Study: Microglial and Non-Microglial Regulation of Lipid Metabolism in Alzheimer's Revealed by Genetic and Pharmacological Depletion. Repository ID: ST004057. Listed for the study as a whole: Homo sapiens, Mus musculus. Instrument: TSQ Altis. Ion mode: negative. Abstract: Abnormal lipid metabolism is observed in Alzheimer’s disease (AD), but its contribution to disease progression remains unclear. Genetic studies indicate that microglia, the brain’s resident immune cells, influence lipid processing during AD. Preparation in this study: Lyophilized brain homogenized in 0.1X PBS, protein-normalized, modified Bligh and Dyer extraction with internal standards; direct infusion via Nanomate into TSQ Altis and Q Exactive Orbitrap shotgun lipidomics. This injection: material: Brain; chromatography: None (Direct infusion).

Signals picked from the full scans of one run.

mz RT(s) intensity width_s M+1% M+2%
637.3 10 2.4e4 3 - -
622.4 10 1.9e4 4 - -
668.1 10 1.8e4 6 - -
971.6 10 1.7e4 9 - -
630.0 10 1.7e4 6 - -
606.2 10 1.5e4 12 - -
941.5 10 2.7e4 21 - -
915.1 10 2.7e4 10 - -
663.6 10 1.9e4 4 - -
800.1 10 1.7e4 9 - -
652.9 10 1.6e4 6 - -
734.9 10 1.2e4 5 - -
666.4 10 1.1e4 11 - -
617.0 10 1.0e4 5 - -
969.1 11 2.7e4 4 - -
982.9 12 1.4e4 4 - -
620.9 12 1.3e4 10 - -
699.5 12 1.1e4 5 - -
941.7 12 1.0e4 6 - -
981.4 13 2.7e4 6 - -
649.9 13 1.9e4 18 - -
979.0 13 1.6e4 7 - -
975.0 13 1.4e4 9 - -
670.1 13 8.2e3 6 - -
644.3 14 7.1e4 3 39 28
854.9 14 3.6e4 7 - -
652.2 14 2.7e4 3 - -
741.5 14 2.0e4 7 - -
653.4 14 2.0e4 7 - -
603.4 14 1.8e4 14 - -
647.7 14 1.7e4 4 - -
754.1 14 2.6e4 11 - -
951.4 14 2.4e4 10 - -
935.6 14 2.2e4 7 - -
993.3 14 2.0e4 6 - -
757.1 14 2.0e4 6 - -
636.4 14 1.5e4 10 - -
704.4 14 1.5e4 9 - -
624.2 15 7.8e4 3 - -
623.4 15 4.7e4 5 - -
805.5 15 3.8e4 14 - -
852.8 15 3.5e4 4 - -
640.5 15 2.8e4 6 - -
667.4 15 2.1e4 4 - -
756.1 15 2.1e4 6 - -
945.1 15 2.0e4 8 - -
732.5 15 2.0e4 10 - -
615.0 15 1.9e4 16 - -
639.6 15 1.4e4 6 - -
998.4 16 2.7e4 6 - -
607.2 16 2.0e4 8 - -
669.2 16 1.8e4 6 - -
615.6 16 1.2e4 5 - -
602.5 17 3.9e4 14 - -
714.3 17 2.4e4 6 - -
907.0 17 2.2e4 6 - -
608.8 17 2.2e4 3 - -
635.2 17 2.1e4 4 - -
604.6 17 2.1e4 4 - -
649.5 17 1.9e4 10 - -
695.5 17 1.9e4 10 - -
697.4 17 1.7e4 5 - -
989.8 17 1.4e4 10 - -
637.8 17 6.8e3 6 - -
761.5 18 3.1e4 11 - -
737.9 18 2.8e4 4 - -
829.2 18 2.2e4 15 - -
729.2 18 5.8e4 4 - -
700.2 18 3.6e4 8 - -
916.2 18 2.6e4 5 - -
943.1 18 1.9e4 13 - -
702.7 18 1.8e4 6 - -
734.0 18 1.6e4 18 - -
689.3 18 1.5e4 6 - -
637.3 18 1.4e4 11 - -
650.8 18 1.4e4 10 - -
994.3 19 5.1e4 4 - -
735.7 19 2.8e4 9 - -
973.7 19 2.3e4 6 - -
644.6 19 2.2e4 5 - -
664.5 19 1.4e4 9 - -
993.6 19 1.2e4 9 - -
948.3 20 8.7e4 5 - -
946.8 20 4.3e4 5 - -
756.6 20 3.0e4 12 - -
715.1 20 2.7e4 7 - -
948.8 20 2.2e4 5 - -
670.7 20 1.9e4 11 - -
758.4 21 6.5e4 9 - -
703.8 21 3.7e4 3 - -
723.1 21 3.6e4 14 - -
701.7 21 3.3e4 3 - -
651.5 21 2.7e4 6 - -
628.2 21 2.4e4 7 - -
691.6 21 1.9e4 9 - -
642.1 21 1.6e4 4 - -
928.9 22 3.0e4 9 - -
755.2 22 2.9e4 8 - -
655.2 22 2.9e4 4 - -
813.0 22 2.6e4 4 - -
781.9 22 1.8e4 5 - -
778.6 22 1.0e5 6 - -
919.9 22 4.2e4 10 - -
669.6 22 3.4e4 7 - -
605.8 22 3.3e4 14 - -
737.4 22 3.0e4 7 - -
692.9 22 2.8e4 6 - -
623.8 22 2.7e4 10 - -
799.1 22 2.5e4 5 - -
908.8 22 2.4e4 8 - -
962.0 22 2.3e4 3 - -
676.2 22 2.2e4 6 - -
696.2 22 2.0e4 8 - -
696.9 22 1.9e4 12 - -
664.9 22 1.7e4 6 - -
736.7 23 3.5e4 18 - -
681.8 23 3.5e4 5 - -
955.1 23 2.7e4 10 - -
711.9 23 2.5e4 5 - -
800.1 23 2.1e4 7 - -
611.2 23 1.7e4 6 - -
658.6 24 5.0e4 11 - -
895.3 24 4.6e4 4 - -
934.4 24 4.1e4 12 - -
869.5 24 3.3e4 5 - -
725.3 24 3.1e4 6 - -
613.5 24 2.7e4 9 - -
878.1 25 5.7e4 9 - -
987.6 25 2.9e4 7 - -
994.6 25 2.5e4 10 47 -
819.8 25 2.4e4 5 - -
663.5 25 2.4e4 5 - -
648.5 25 2.4e4 10 - -
627.8 25 2.3e4 8 - -
950.2 25 2.3e4 6 - -
620.1 25 1.9e4 12 - -
999.5 25 1.9e4 10 - -
990.9 25 1.9e4 9 - -
952.2 25 1.8e4 6 - -
802.8 25 1.5e4 5 - -
608.8 26 3.6e4 7 - -
938.8 26 3.0e4 7 - -
805.1 26 2.9e4 6 - -
660.3 26 2.8e4 6 - -
642.4 26 2.4e4 11 - -
625.7 26 2.0e4 7 - -
733.5 26 1.5e4 13 - -
857.7 26 4.3e4 6 - -
815.4 26 4.1e4 6 - -
682.1 26 3.9e4 7 - -
641.1 26 3.5e4 4 - -
668.6 26 2.9e4 6 - -
615.6 26 2.7e4 3 - -
652.7 26 2.5e4 9 - -
988.2 26 2.1e4 9 - -
616.7 26 2.1e4 5 - -
634.2 26 1.4e4 5 - -
761.6 27 4.0e4 6 - -
631.7 27 3.5e4 9 - -
901.8 27 3.3e4 5 - -
637.8 27 2.7e4 7 - -
955.6 27 2.4e4 6 - -
643.8 27 2.4e4 10 - -
800.8 27 2.1e4 7 - -
684.0 28 3.9e4 9 - -
640.5 28 1.5e4 5 - -
900.1 29 4.3e4 7 - -
737.5 29 3.8e4 6 - -
753.5 29 3.3e4 10 - -
647.6 29 2.9e4 5 - -
740.3 29 2.9e4 18 - -
621.7 29 1.8e4 5 - -
661.8 30 3.6e4 6 - -
644.5 30 3.2e4 7 - -
673.4 30 3.0e4 8 - -
622.9 30 2.4e4 5 - -
981.2 30 2.1e4 9 - -
749.8 30 5.6e4 6 - -
700.9 30 5.3e4 6 48 -
907.4 30 4.8e4 4 - -
655.6 30 3.7e4 5 - -
956.3 30 2.6e4 6 - -
996.3 31 3.9e4 10 - -
761.2 31 3.6e4 4 - -
614.7 31 2.8e4 2 - -
638.2 32 7.7e4 5 - -
730.1 32 7.3e4 3 - -
909.7 32 5.0e4 14 - -
986.3 32 4.8e4 8 - -
618.8 32 3.5e4 15 - -
959.4 32 3.0e4 6 - -
998.4 32 2.6e4 3 - -
637.2 33 6.2e4 3 - -
623.3 33 3.1e4 15 - -
629.9 34 6.2e4 9 - -
662.2 34 3.8e4 6 - -
984.8 34 1.9e4 7 - -
852.7 34 8.0e4 8 - -
752.1 34 7.5e4 8 - -
918.3 34 6.9e4 10 - -
